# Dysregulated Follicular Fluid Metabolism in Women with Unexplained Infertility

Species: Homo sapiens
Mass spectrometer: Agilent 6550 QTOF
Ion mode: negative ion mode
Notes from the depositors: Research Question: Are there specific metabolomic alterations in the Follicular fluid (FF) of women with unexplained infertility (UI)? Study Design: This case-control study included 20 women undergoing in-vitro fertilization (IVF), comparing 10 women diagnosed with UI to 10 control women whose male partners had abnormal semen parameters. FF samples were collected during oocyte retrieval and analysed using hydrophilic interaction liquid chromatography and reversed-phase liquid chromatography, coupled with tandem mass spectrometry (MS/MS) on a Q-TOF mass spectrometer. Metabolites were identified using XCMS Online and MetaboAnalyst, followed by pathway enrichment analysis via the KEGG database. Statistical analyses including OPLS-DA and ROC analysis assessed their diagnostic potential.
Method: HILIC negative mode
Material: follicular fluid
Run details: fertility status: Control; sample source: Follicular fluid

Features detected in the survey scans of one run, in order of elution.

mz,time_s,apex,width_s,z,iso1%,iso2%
443.2714,125,5.1e3,19,-,-,-
271.2215,125,4.7e3,22,-,-,-
533.4458,125,4.4e3,30,1,36,-
902.5003,125,3.2e3,73,1,52,86
469.3786,125,3.1e3,23,-,-,-
714.4939,125,3.0e3,68,1,57,-
295.2199,125,2.3e3,16,-,-,-
595.4837,129,1.1e5,19,1,32,7
844.5485,129,1.1e5,24,1,46,-
593.4681,129,8.1e4,19,1,36,-
842.5288,129,4.7e4,24,-,-,-
575.4572,129,4.5e4,27,1,35,-
840.5182,129,4.1e4,24,1,48,-
573.4426,129,4.1e4,27,1,37,-
549.4422,129,2.4e4,19,1,33,-
577.4721,129,2.4e4,31,1,37,-
503.4000,129,1.5e4,27,1,34,-
501.3849,129,1.4e4,27,1,35,-
868.5458,129,1.2e4,24,1,53,88
529.4155,129,1.1e4,27,1,43,-
569.4664,129,5.8e3,19,1,36,-
213.0169,129,5.5e3,36,-,-,-
874.4754,129,4.5e3,82,1,50,-
451.3632,129,4.4e3,24,-,-,-
109.0259,129,3.6e3,35,-,-,-
814.5009,129,2.4e3,61,-,-,-
878.5731,129,2.4e3,18,-,-,-
521.4113,132,3.6e4,16,1,32,-
828.5590,132,3.5e4,27,1,42,-
826.5467,132,3.3e4,27,1,46,-
591.4517,132,2.0e4,19,1,36,-
854.5726,132,1.7e4,23,1,48,-
517.3799,132,1.7e4,16,1,33,-
493.3794,132,1.6e4,19,1,27,-
431.3079,132,1.5e4,16,-,-,-
473.3539,132,1.3e4,19,1,29,-
519.3951,132,1.2e4,20,1,31,-
447.3381,132,1.2e4,31,1,25,-
449.3532,132,1.2e4,27,1,29,-
425.3542,132,1.2e4,19,1,33,-
856.5868,132,8.8e3,32,1,46,-
850.5493,132,8.4e3,23,-,-,-
545.4108,132,8.1e3,16,1,34,-
567.4509,132,8.1e3,16,1,36,-
547.4261,132,8.0e3,19,1,33,-
475.3682,132,7.9e3,24,1,26,-
852.5549,132,7.5e3,32,-,-,-
579.4853,132,7.2e3,27,1,30,-
669.4458,132,6.8e3,14,-,-,-
477.3824,132,5.1e3,27,-,-,-
523.4246,132,5.0e3,35,1,30,-
565.4362,132,4.7e3,20,-,-,-
571.4274,132,4.3e3,23,-,-,-
589.4358,132,4.1e3,24,1,42,-
421.3225,132,3.8e3,23,-,-,-
423.3365,132,3.5e3,27,-,-,-
439.3324,132,3.3e3,114,-,-,-
812.5614,132,2.8e3,31,-,-,-
419.3073,132,2.8e3,19,-,-,-
435.3374,132,2.7e3,22,-,-,-
808.5434,132,2.6e3,37,-,-,-
830.5754,136,4.9e4,31,1,41,-
539.4213,136,2.6e4,15,1,40,-
825.5529,136,3.6e3,62,-,-,-
772.5637,136,2.8e3,53,-,-,-
997.0209,136,2.4e3,16,-,-,-
985.0192,136,2.3e3,16,-,-,-
983.0110,136,2.3e3,26,-,-,-
995.0189,136,2.3e3,16,-,-,-
959.0143,136,2.3e3,20,-,-,-
999.0194,136,2.3e3,16,-,-,-
953.0175,136,2.3e3,26,-,-,-
993.0193,136,2.3e3,20,-,-,-
977.0230,136,2.3e3,34,-,-,-
927.0171,136,2.3e3,26,-,-,-
963.0186,136,2.2e3,34,-,-,-
973.0192,136,2.2e3,26,-,-,-
975.0162,136,2.2e3,26,-,-,-
961.0178,136,2.2e3,16,-,-,-
802.5471,141,1.1e5,28,1,42,-
804.5584,141,4.2e4,28,1,32,16
838.9269,141,2.1e4,13,-,-,-
797.5293,141,1.6e4,68,1,28,-
779.5457,141,3.5e3,71,-,-,-
473.2736,149,9.3e3,42,1,28,-
578.2903,153,8.8e3,65,1,30,-
558.3214,158,6.5e4,61,1,25,29
568.3509,158,1.1e4,61,1,29,-
788.9303,158,1.0e4,30,-,-,-
347.2513,158,7.9e3,22,-,-,-
580.2975,158,5.3e3,71,1,36,-
680.9475,158,2.8e3,30,-,-,-
508.3309,162,3.1e4,61,1,26,6
566.3348,162,5.5e3,61,1,30,-
528.2953,162,4.9e3,34,-,-,-
153.0149,162,4.7e3,29,-,-,-
325.2664,162,3.6e3,29,-,-,-
556.3011,167,3.3e4,67,1,29,-
504.2993,167,2.5e4,69,1,27,-
506.3143,167,1.5e4,67,1,25,-
395.1812,167,9.5e3,28,1,25,-
323.2516,167,8.6e3,25,-,-,-
564.3192,167,8.5e3,63,1,33,-
271.2211,167,7.9e3,38,1,19,-
297.2361,167,6.6e3,28,1,22,-
112.0480,167,4.9e3,25,-,-,-
616.2732,167,3.2e3,85,1,37,58
293.2042,167,2.4e3,28,-,-,-
293.0472,167,2.4e3,28,-,-,-
544.3066,167,2.3e3,69,-,-,-
554.2913,170,4.4e4,74,1,27,-
540.3203,170,4.2e4,65,1,25,7
255.2263,170,7.2e3,78,1,22,-
427.2070,170,3.7e3,35,-,-,-
530.2926,178,2.5e5,70,1,22,29
367.1511,178,2.3e5,29,1,18,-
480.3006,178,1.6e5,70,1,22,4
425.1051,178,7.7e3,23,1,21,-
862.4765,178,4.4e3,29,1,57,-
112.9817,181,1.5e4,35,-,-,-
588.2486,181,1.1e4,81,1,30,-
325.1765,181,1.0e4,50,1,21,-
864.4889,181,3.7e3,39,1,51,-
478.2834,181,2.4e3,71,-,-,-
369.1662,187,2.0e5,34,1,18,5
311.1613,187,9.0e3,62,1,19,-
491.3629,187,6.1e3,111,1,33,-
381.1291,187,4.3e3,31,-,-,-
612.2478,187,2.6e3,76,-,-,-
738.9327,191,7.9e3,29,-,-,-
126.9007,191,4.0e3,40,-,-,-
613.2334,191,3.6e3,24,-,-,-
614.2508,191,3.0e3,76,1,47,-
467.2855,191,2.8e3,41,1,33,-
427.2533,191,2.7e3,29,-,-,-
429.1201,191,2.4e3,39,-,-,-
279.0320,197,4.4e4,30,1,11,34
243.0559,197,1.7e4,30,1,13,-
431.3070,197,1.3e4,34,1,34,10
590.2464,197,7.2e3,81,1,29,-
339.1917,197,5.9e3,123,1,24,-
489.3476,197,5.3e3,98,-,-,-
297.1458,197,3.7e3,47,-,-,-
134.8612,197,2.5e3,107,-,-,-
465.3469,201,5.9e3,108,-,-,-
232.9712,201,2.2e3,104,-,-,-
445.3224,207,2.1e4,42,1,28,-
467.3638,207,1.1e4,117,1,32,-
245.0423,207,6.2e3,32,-,-,-
463.3324,211,6.4e3,100,1,31,-
365.2571,211,3.8e3,52,-,-,-
135.0268,211,3.0e3,32,-,-,-
437.3163,211,2.3e3,75,-,-,-
397.1961,217,1.5e4,32,1,22,-
173.0405,217,4.4e3,119,-,-,-
425.2986,217,2.7e3,33,-,-,-
443.3027,217,2.3e3,37,-,-,-
399.2103,222,6.8e3,48,1,29,-
391.2766,222,4.2e3,100,1,29,-
529.2408,222,2.5e3,112,-,-,-
537.4046,229,1.3e4,107,1,35,-
164.8312,229,3.2e3,98,-,-,-
132.8633,229,2.6e3,108,-,-,-
509.3722,229,2.3e3,78,-,-,-
165.0143,234,2.2e4,42,1,9,-
121.0252,234,1.8e4,42,1,9,-
162.8342,234,8.9e3,107,-,-,-
688.9357,234,6.0e3,27,-,-,-
425.0832,234,4.9e3,56,1,23,-
535.3882,234,3.0e3,107,1,44,-
485.2124,234,2.5e3,83,-,-,-
197.0625,239,7.5e3,30,-,-,-
248.9672,244,3.1e5,121,1,2,-
197.8023,244,2.6e4,113,-,-,-
195.8054,244,2.1e4,116,-,-,-
160.8371,244,1.0e4,88,-,-,-
199.7994,249,1.3e4,113,-,-,-
383.1441,249,7.1e3,30,-,-,-
905.5796,249,2.2e3,42,1,60,-
847.6286,253,4.3e4,31,1,46,43
845.6152,253,2.3e4,26,1,47,-
821.6071,253,1.1e4,41,1,41,34
819.5969,253,1.1e4,36,1,45,-
833.6142,253,4.6e3,43,1,46,87
921.5542,253,4.2e3,21,-,-,-
797.6367,253,4.1e3,36,1,52,-
211.9963,253,3.2e3,43,-,-,-
299.2513,253,2.7e3,20,-,-,-
271.2208,259,2.1e4,20,-,-,-
857.6587,259,1.8e4,26,1,51,-
855.6425,259,8.7e3,26,1,53,-
765.5480,259,7.4e3,36,-,-,-
829.6261,259,7.0e3,20,1,51,-
638.9406,259,6.3e3,20,-,-,-
793.5800,259,5.2e3,47,-,-,-
803.6106,259,3.3e3,26,-,-,-
774.5314,259,2.5e3,26,-,-,-
747.5521,265,7.1e4,23,-,-,-
737.5225,265,6.0e4,26,1,42,35
687.5307,265,2.0e4,23,1,37,9
